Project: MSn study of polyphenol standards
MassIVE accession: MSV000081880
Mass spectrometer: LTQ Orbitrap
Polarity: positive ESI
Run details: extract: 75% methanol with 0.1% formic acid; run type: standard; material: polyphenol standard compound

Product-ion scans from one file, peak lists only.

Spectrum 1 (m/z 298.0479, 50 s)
298.048: 2 | 284.032: 13 | 283.024: 3 | 271.060: 100 | 270.053: 96 | 256.037: 2 | 253.050: 1 | 243.065: 25 | 242.058: 1

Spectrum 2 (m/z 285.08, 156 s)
285.076: 5 | 271.060: 100 | 270.052: 10 | 256.073: 5 | 255.065: 5 | 253.050: 4 | 243.065: 8 | 239.070: 4 | 229.086: 10 | 225.055: 3 | 149.023: 5 | 135.044: 20 | 123.044: 7 | 121.028: 4

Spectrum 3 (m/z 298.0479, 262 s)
298.047: 2 | 284.032: 13 | 283.024: 3 | 271.060: 92 | 270.052: 100 | 256.037: 3 | 243.065: 25 | 242.057: 1

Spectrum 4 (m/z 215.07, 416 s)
200.047: 10 | 199.129: 4 | 199.039: 5 | 197.060: 4 | 187.075: 70 | 182.909: 3 | 171.849: 3 | 169.065: 4 | 159.081: 17 | 132.057: 3 | 109.028: 100 | 81.033: 4 | 72.010: 3 | 52.021: 3

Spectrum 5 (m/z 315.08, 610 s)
313.071: 40 | 299.055: 100 | 298.048: 71 | 286.084: 48 | 285.076: 87 | 284.068: 8 | 283.061: 3 | 271.060: 59 | 270.053: 3 | 268.073: 2 | 255.066: 7 | 243.066: 22 | 240.078: 2 | 150.031: 4

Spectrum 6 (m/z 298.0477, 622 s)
298.048: 1 | 284.032: 12 | 283.024: 2 | 271.060: 100 | 270.053: 90 | 256.037: 2 | 253.050: 1 | 243.065: 25 | 242.058: 1

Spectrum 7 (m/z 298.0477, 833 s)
298.048: 2 | 284.032: 14 | 283.024: 3 | 271.060: 100 | 270.053: 100 | 256.037: 3 | 253.050: 1 | 243.065: 27 | 242.058: 1

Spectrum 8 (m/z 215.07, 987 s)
200.047: 10 | 199.135: 4 | 199.039: 4 | 197.060: 5 | 187.075: 72 | 169.065: 3 | 160.043: 3 | 159.080: 17 | 139.100: 3 | 131.049: 4 | 119.160: 3 | 118.891: 3 | 109.028: 100 | 98.962: 3
